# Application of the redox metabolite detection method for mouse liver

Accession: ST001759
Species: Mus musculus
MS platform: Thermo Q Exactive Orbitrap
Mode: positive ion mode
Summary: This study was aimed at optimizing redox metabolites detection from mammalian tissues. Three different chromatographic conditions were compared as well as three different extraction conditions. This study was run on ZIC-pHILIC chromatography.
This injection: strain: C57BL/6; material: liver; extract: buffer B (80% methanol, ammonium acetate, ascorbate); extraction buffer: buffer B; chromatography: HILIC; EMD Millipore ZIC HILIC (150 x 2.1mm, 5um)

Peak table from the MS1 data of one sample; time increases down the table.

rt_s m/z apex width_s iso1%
441 218.139 1.0e5 17 -
441 90.091 7.7e4 29 -
441 155.154 5.4e4 41 -
441 107.070 4.6e4 62 -
441 172.980 4.5e4 21 -
441 364.117 4.0e4 11 -
441 74.099 3.9e4 11 -
441 211.169 3.6e4 77 -
441 362.211 3.4e4 59 -
441 280.162 3.2e4 47 -
441 173.119 2.9e4 33 -
441 222.113 2.8e4 24 -
443 90.055 1.9e5 17 -
443 192.123 1.3e5 17 -
443 610.092 1.1e5 17 -
443 276.126 9.0e4 18 -
443 116.065 7.7e4 9 -
443 493.350 7.1e4 38 -
443 200.027 6.6e4 20 -
443 116.077 5.6e4 15 -
443 206.102 4.6e4 18 -
443 537.355 4.4e4 33 -
443 270.217 4.2e4 69 -
443 557.246 4.1e4 30 -
443 169.134 4.0e4 89 -
443 292.108 3.7e4 11 -
443 506.347 3.7e4 11 -
443 312.362 3.3e4 33 -
443 220.182 3.3e4 39 -
443 176.128 3.2e4 11 -
443 122.060 2.5e4 9 -
444 159.065 7.6e4 15 -
444 156.138 4.6e4 133 -
444 121.065 4.2e4 21 -
444 509.324 3.7e4 78 -
444 235.037 3.2e4 15 -
444 213.123 2.9e4 12 -
444 151.075 2.6e4 12 -
444 236.113 2.5e4 8 -
446 116.075 1.5e5 17 -
446 160.034 1.3e5 18 -
446 116.067 1.0e5 11 -
446 314.181 7.8e4 17 -
446 168.123 4.1e4 57 -
446 177.025 4.0e4 12 -
447 291.105 2.6e5 17 -
447 250.051 1.7e5 23 -
447 115.123 1.5e5 56 -
447 400.146 1.3e5 14 -
447 118.075 1.1e5 18 -
447 117.068 9.4e4 17 -
447 632.073 5.7e4 14 -
447 118.077 5.0e4 14 -
447 345.020 4.0e4 14 -
447 327.158 3.8e4 17 -
447 126.091 3.3e4 20 -
447 169.170 3.1e4 30 -
447 134.064 3.0e4 9 -
447 235.080 3.0e4 32 -
447 173.154 2.9e4 24 -
447 203.139 2.9e4 14 -
447 280.105 2.7e4 21 -
447 425.287 2.7e4 14 -
447 235.154 2.4e4 15 -
449 323.038 2.7e5 18 12
449 182.190 1.8e5 47 -
449 116.066 1.6e5 15 -
449 116.074 1.3e5 14 -
449 145.100 8.9e4 18 -
449 145.170 6.6e4 50 -
449 158.100 6.0e4 30 -
449 75.076 5.8e4 20 -
449 118.065 5.5e4 27 -
449 116.104 5.2e4 21 -
449 121.081 4.8e4 20 -
449 182.073 4.1e4 17 -
449 204.063 3.7e4 18 -
449 332.007 3.5e4 12 -
449 194.067 3.4e4 14 -
449 136.014 3.2e4 14 -
449 127.075 3.1e4 48 -
449 225.196 3.1e4 83 -
449 654.055 3.0e4 12 -
449 102.055 2.8e4 21 -
450 147.044 2.8e5 18 9
450 119.049 2.3e5 20 -
450 329.046 1.9e5 20 -
450 440.139 1.3e5 24 -
450 211.105 1.2e5 14 -
450 174.085 1.1e5 20 -
450 248.027 9.6e4 20 -
450 152.071 8.7e4 17 -
450 236.014 8.3e4 24 -
450 236.222 7.3e4 158 -
450 247.092 5.8e4 21 -
450 466.157 5.2e4 14 -
450 123.117 3.8e4 93 -
450 236.072 3.5e4 17 -
450 242.019 3.2e4 9 -
450 168.946 3.2e4 20 -
450 137.060 3.0e4 17 -
450 261.144 3.0e4 21 -
450 288.253 2.6e4 12 -
450 273.108 2.4e4 12 -
452 218.113 2.3e5 20 10
452 240.096 1.6e5 32 14
452 210.089 1.3e5 17 -
452 456.112 8.7e4 20 -
452 521.381 7.6e4 38 37
452 348.091 5.2e4 20 -
452 358.172 3.4e4 12 -
452 91.054 3.1e4 21 -
452 191.105 2.9e4 14 -
453 141.091 3.8e4 101 -
453 210.196 3.3e4 11 -
453 202.922 3.0e4 18 -
453 355.116 2.9e4 9 -
453 174.033 2.4e4 18 -
455 175.058 2.5e5 17 -
455 241.154 1.1e5 29 -
455 556.441 3.4e4 23 -
455 761.586 2.8e4 17 -
455 211.181 2.7e4 8 -
455 247.227 2.6e4 36 -
455 341.397 2.4e4 11 -
457 143.040 3.8e4 98 -
457 269.149 3.0e4 9 -
458 163.054 8.2e4 54 -
458 164.067 7.0e4 50 -
458 493.408 4.1e4 134 -
458 441.142 3.3e4 9 -
458 238.180 3.2e4 24 -
460 212.999 1.5e5 15 -
460 234.981 9.5e4 11 -
460 118.123 7.7e4 26 -
460 465.377 6.8e4 145 -
460 267.137 4.8e4 15 -
460 177.087 4.6e4 30 -
460 218.988 4.4e4 9 -
460 141.051 4.3e4 89 -
460 656.581 3.6e4 59 -
460 240.078 3.0e4 11 -
460 140.959 2.8e4 9 -
460 244.933 2.6e4 9 -
461 178.152 6.5e4 174 -
461 252.159 3.3e4 26 -
461 169.122 3.2e4 14 -
463 232.154 2.5e5 8 -
463 248.149 1.8e5 6 -
463 138.055 1.1e5 23 -
463 218.139 9.1e4 8 -
463 158.118 8.7e4 8 -
463 189.087 5.8e4 12 -
463 262.128 5.5e4 29 -
463 184.073 4.7e4 20 -
463 185.092 3.6e4 20 -
463 291.253 2.9e4 24 -
463 338.341 2.5e4 14 -
464 132.102 2.4e5 23 -
464 128.071 5.7e4 33 -
464 177.055 4.1e4 30 -
464 254.026 3.2e4 8 -
466 248.976 5.2e4 14 -
466 286.932 4.7e4 15 -
466 231.170 4.6e4 14 -
466 168.138 3.4e4 66 -
466 174.112 3.2e4 11 -
466 208.191 2.9e4 23 -
466 220.177 2.5e4 24 -
467 270.958 2.0e5 12 -
467 144.066 1.8e5 24 -
467 229.154 1.7e5 17 -
467 339.264 1.5e5 130 -
467 403.009 9.4e4 15 -
467 185.159 6.9e4 17 -
467 122.081 6.7e4 15 -
467 327.078 5.6e4 56 -
467 306.154 5.5e4 14 -
467 222.113 3.7e4 23 -
467 308.091 3.6e4 14 -
467 157.097 3.3e4 18 -
467 275.258 3.3e4 36 -
467 314.146 2.9e4 15 -
467 601.523 2.9e4 11 -
469 377.203 1.8e5 11 -
469 354.127 1.4e5 12 -
469 350.101 1.2e5 17 -
469 366.133 9.6e4 17 -
469 172.133 7.9e4 164 -
469 272.955 7.2e4 12 -
469 222.097 7.1e4 21 -
469 220.082 6.8e4 21 -
469 234.185 5.4e4 123 -
469 422.338 4.3e4 8 -
469 404.235 3.8e4 15 -
469 372.116 3.2e4 17 -
469 138.091 3.0e4 30 -
470 173.092 1.2e5 21 -
470 257.113 5.1e4 11 -
470 364.136 4.6e4 78 -
470 169.036 4.3e4 14 -
470 251.047 4.3e4 137 -
470 460.968 3.6e4 9 -
470 186.076 3.2e4 17 -
472 203.066 1.1e5 15 -
472 80.948 8.6e4 20 -
472 294.227 7.3e4 107 -
472 366.158 4.4e4 10 -
472 85.028 4.0e4 19 -
472 355.284 4.0e4 102 -
472 535.265 3.6e4 74 -
472 118.068 3.3e4 42 -
472 130.123 2.8e4 17 -
473 371.113 2.7e5 15 -
473 288.144 1.6e5 18 -
473 371.018 1.5e5 13 -
473 304.139 1.4e5 15 -
473 277.199 1.3e5 364 -
473 190.144 1.1e5 18 -
473 349.036 9.2e4 13 -
473 288.203 8.7e4 16 -
473 628.549 6.0e4 19 -
473 165.120 5.6e4 16 -
473 416.555 5.3e4 12 -
473 207.098 5.2e4 17 -
473 167.107 5.2e4 63 -
473 280.104 5.2e4 30 -
473 260.197 4.8e4 13 -
473 249.108 4.4e4 9 -
473 285.200 4.3e4 16 -
473 103.039 3.7e4 16 -
473 621.439 3.5e4 110 -
473 364.342 3.5e4 14 -
473 752.514 3.2e4 17 -
473 448.350 3.1e4 26 -
473 144.175 3.0e4 13 -
473 296.925 2.9e4 9 -
475 307.095 2.7e5 13 10
475 119.085 1.2e5 48 -
475 260.074 9.9e4 16 -
475 142.123 6.4e4 146 -
475 708.487 5.1e4 140 -
475 174.992 4.9e4 96 -
475 261.108 4.6e4 12 -
475 106.086 3.7e4 36 -
475 273.976 3.6e4 12 -
475 477.398 3.6e4 87 -
475 198.113 3.3e4 38 -
475 200.103 2.9e4 10 -
475 278.269 2.8e4 12 -
475 686.200 2.3e4 12 -
476 243.108 2.9e5 16 12
476 332.170 1.9e5 21 -
476 183.162 1.8e5 32 -
476 832.115 1.6e5 13 -
476 244.129 1.6e5 16 -
476 102.091 1.0e5 19 -
476 854.094 8.5e4 12 -
476 352.153 7.0e4 16 -
476 256.263 6.0e4 27 -
476 309.227 4.1e4 133 -
476 172.141 3.6e4 120 -
476 355.116 3.6e4 13 -
476 354.285 3.5e4 38 -
478 162.058 2.0e5 18 -
478 405.570 7.5e4 13 -
478 758.220 6.0e4 13 -
478 179.107 5.9e4 119 -
478 248.124 5.1e4 25 -
478 169.134 4.2e4 48 -
478 88.021 3.3e4 19 -
478 99.055 3.2e4 66 -
478 332.999 3.2e4 80 -
478 156.149 2.8e4 22 -
478 127.075 2.8e4 36 -
479 320.170 1.8e5 15 -
479 122.027 6.8e4 16 -
479 376.196 6.8e4 15 -
479 263.000 5.3e4 18 -
479 876.075 5.2e4 9 -
479 232.118 4.6e4 24 -
479 213.123 4.4e4 19 -
479 230.102 3.3e4 29 -
479 600.467 2.9e4 24 -
481 596.217 1.4e5 13 40
481 162.097 1.4e5 6 -
481 423.085 1.1e5 13 -
481 166.053 8.0e4 15 -
481 289.139 7.5e4 13 -
481 144.138 6.0e4 153 -
481 134.027 5.3e4 9 -
481 424.543 5.3e4 15 -
481 533.387 4.5e4 24 -
481 143.107 4.3e4 30 -
481 374.062 4.2e4 38 -
481 380.112 4.2e4 10 -
481 250.074 4.0e4 15 -
481 177.091 3.9e4 51 -
481 333.174 3.9e4 12 -
481 283.985 3.8e4 16 -
481 401.114 3.8e4 15 -
481 343.161 3.4e4 13 -
481 125.096 3.3e4 56 -
481 220.133 3.3e4 32 -
481 116.107 3.3e4 24 -
481 333.299 2.9e4 7 -
481 291.252 2.9e4 13 -
481 170.118 2.8e4 16 -
482 197.090 2.9e5 15 -
482 136.062 2.7e5 21 -
482 204.123 2.6e5 6 -
482 162.169 1.4e5 9 -
482 284.982 1.2e5 24 -
482 429.092 1.2e5 16 -
482 311.028 1.0e5 15 -
482 317.033 9.2e4 21 -
482 269.111 8.9e4 12 -
482 491.029 8.2e4 19 -
482 600.520 7.7e4 53 -
482 246.145 7.6e4 13 -
482 203.103 7.5e4 19 -
482 497.047 7.4e4 16 -
482 298.094 6.9e4 12 -
482 161.130 6.4e4 12 -
482 369.213 6.1e4 29 -
482 261.144 5.6e4 10 -
482 257.044 5.1e4 9 -
482 303.049 5.0e4 10 -
482 238.967 5.0e4 27 -
482 172.067 4.5e4 10 -
482 426.210 4.3e4 15 -
482 206.067 4.0e4 107 -
482 649.047 3.2e4 9 -
482 166.072 3.2e4 12 -
482 443.001 3.1e4 12 -
482 109.101 3.0e4 39 -
482 314.146 2.7e4 23 -
484 139.123 2.3e5 67 13
484 196.982 9.7e4 23 -
484 275.123 8.5e4 14 -
484 295.051 7.0e4 12 -
484 447.050 6.7e4 6 -
484 216.018 6.7e4 22 -
484 546.463 5.3e4 127 -
484 475.052 5.1e4 18 -
484 355.001 5.1e4 19 -
484 112.076 4.7e4 21 -
484 362.138 4.6e4 12 -
484 577.413 4.5e4 62 -
484 179.064 4.5e4 77 -
484 580.322 4.1e4 47 -
484 325.032 4.0e4 9 -
484 237.170 3.3e4 30 -
485 333.010 1.6e5 21 -
485 190.119 1.2e5 15 -
485 213.063 8.9e4 13 -
485 449.040 5.8e4 12 -
485 134.027 5.4e4 6 -
487 274.187 2.2e5 17 -
487 162.998 5.6e4 24 -
487 352.055 5.4e4 18 -
487 167.107 4.5e4 30 -
487 156.102 3.9e4 20 -
487 285.013 3.0e4 11 -
487 185.117 2.9e4 45 -
488 302.087 1.6e5 14 -
488 173.021 9.7e4 14 -
488 342.131 8.5e4 20 -
488 292.115 8.2e4 11 -
488 361.034 7.1e4 15 -
488 274.110 6.5e4 14 -
488 396.986 6.3e4 21 -
488 253.180 3.7e4 134 -
488 234.134 3.5e4 11 -
488 339.052 3.3e4 8 -
488 347.016 3.3e4 6 -
490 131.082 2.2e5 18 -
490 291.021 1.7e5 14 -
490 127.050 6.6e4 17 -
490 132.077 6.1e4 18 -
490 192.168 5.0e4 149 -
490 204.098 3.2e4 18 -
490 189.087 3.2e4 18 -
490 225.196 3.2e4 15 -
490 139.075 2.7e4 18 -
491 230.140 3.6e4 38 -
491 348.070 3.5e4 8 -
491 208.191 2.9e4 18 -
491 111.055 2.4e4 12 -
493 147.076 3.4e4 11 -
493 752.514 2.4e4 12 -
494 246.181 1.3e5 15 -
494 105.074 6.5e4 20 -
494 203.139 5.0e4 29 -
494 168.077 4.2e4 14 -
494 117.066 3.1e4 15 -
494 270.120 3.0e4 8 -
494 452.394 2.6e4 24 -
494 116.017 2.4e4 17 -
496 144.982 2.8e5 49 -
